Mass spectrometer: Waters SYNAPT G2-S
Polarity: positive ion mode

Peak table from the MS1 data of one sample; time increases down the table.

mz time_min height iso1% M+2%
413.269 5.99 1.6e2 - -
332.842 6.02 2.4e2 - -
262.978 6.02 2.2e2 - -
423.478 6.02 1.7e2 - -
763.247 6.02 1.5e2 - -
122.972 6.02 1.2e2 - -
363.370 6.06 2.8e2 - -
130.151 6.06 2.5e2 - -
694.204 6.06 2.2e2 - -
332.988 6.06 2.1e2 - -
281.247 6.06 2.0e2 - -
766.292 6.06 1.9e2 - -
333.307 6.06 1.7e2 - -
349.183 6.09 3.5e2 - -
1130.377 6.09 3.1e2 - -
149.017 6.09 2.7e2 - -
332.894 6.09 2.5e2 - -
144.975 6.09 1.8e2 - -
273.166 6.09 1.8e2 - -
341.020 6.12 3.3e2 - -
181.103 6.12 3.1e2 - -
83.078 6.12 2.8e2 - -
268.261 6.12 2.0e2 - -
89.099 6.17 3.3e2 - -
158.158 6.17 2.7e2 - -
305.151 6.17 2.7e2 - -
722.527 6.17 2.5e2 - -
335.123 6.17 2.1e2 - -
388.255 6.17 1.4e2 - -
231.245 6.21 2.4e2 - -
357.071 6.21 1.7e2 - -
949.327 6.24 3.2e2 - -
176.869 6.24 2.9e2 - -
541.275 6.24 1.7e2 - -
389.399 6.30 2.0e2 - -
270.100 6.30 2.0e2 - -
474.472 6.30 1.9e2 - -
374.381 6.30 1.5e2 - -
530.543 6.36 2.6e2 - -
453.217 6.36 2.4e2 - -
571.614 6.36 2.2e2 - -
538.173 6.36 2.0e2 - -
121.033 6.39 2.8e2 - -
104.985 6.39 2.7e2 - -
333.047 6.39 2.5e2 - -
1056.316 6.42 3.2e2 - -
89.053 6.42 2.9e2 - -
331.208 6.42 2.6e2 - -
59.053 6.42 2.5e2 - -
415.257 6.42 1.5e2 - -
476.314 6.49 2.8e2 - -
327.202 6.49 2.4e2 - -
199.185 6.52 3.6e2 - -
332.304 6.52 3.4e2 - -
272.254 6.52 3.0e2 - -
530.537 6.52 2.6e2 - -
243.213 6.52 2.6e2 - -
949.305 6.52 2.4e2 - -
273.162 6.52 1.8e2 - -
711.230 6.58 2.5e2 - -
193.128 6.58 2.4e2 - -
124.079 6.58 2.3e2 - -
277.100 6.58 2.0e2 - -
281.097 6.58 1.6e2 - -
516.255 6.61 3.5e2 - -
546.410 6.61 2.5e2 - -
432.284 6.64 3.5e2 - -
528.524 6.64 2.9e2 - -
243.284 6.64 2.7e2 - -
364.181 6.64 2.4e2 - -
520.342 6.67 2.9e2 - -
429.091 6.67 2.8e2 - -
73.077 6.67 2.8e2 - -
1130.356 6.67 2.6e2 - -
766.292 6.67 2.2e2 - -
341.016 6.67 1.4e2 - -
542.574 6.71 3.4e2 - -
453.212 6.71 2.0e2 - -
259.252 6.71 1.6e2 - -
345.233 6.74 1.5e2 - -
286.308 6.79 3.1e2 - -
333.060 6.79 2.6e2 - -
169.090 6.83 2.5e2 - -
837.259 6.83 2.0e2 - -
515.246 6.83 1.7e2 - -
332.307 6.86 3.4e2 - -
1129.366 6.86 2.9e2 - -
327.382 6.86 2.1e2 - -
354.286 6.86 2.1e2 - -
99.971 6.92 2.9e2 - -
243.212 6.92 2.0e2 - -
688.212 6.92 1.7e2 - -
197.123 6.98 3.1e2 - -
213.234 6.98 1.9e2 - -
722.521 6.98 1.8e2 - -
126.015 7.01 1.6e2 - -
710.234 7.04 3.0e2 - -
269.230 7.04 2.9e2 - -
271.199 7.04 2.8e2 - -
135.037 7.04 2.6e2 - -
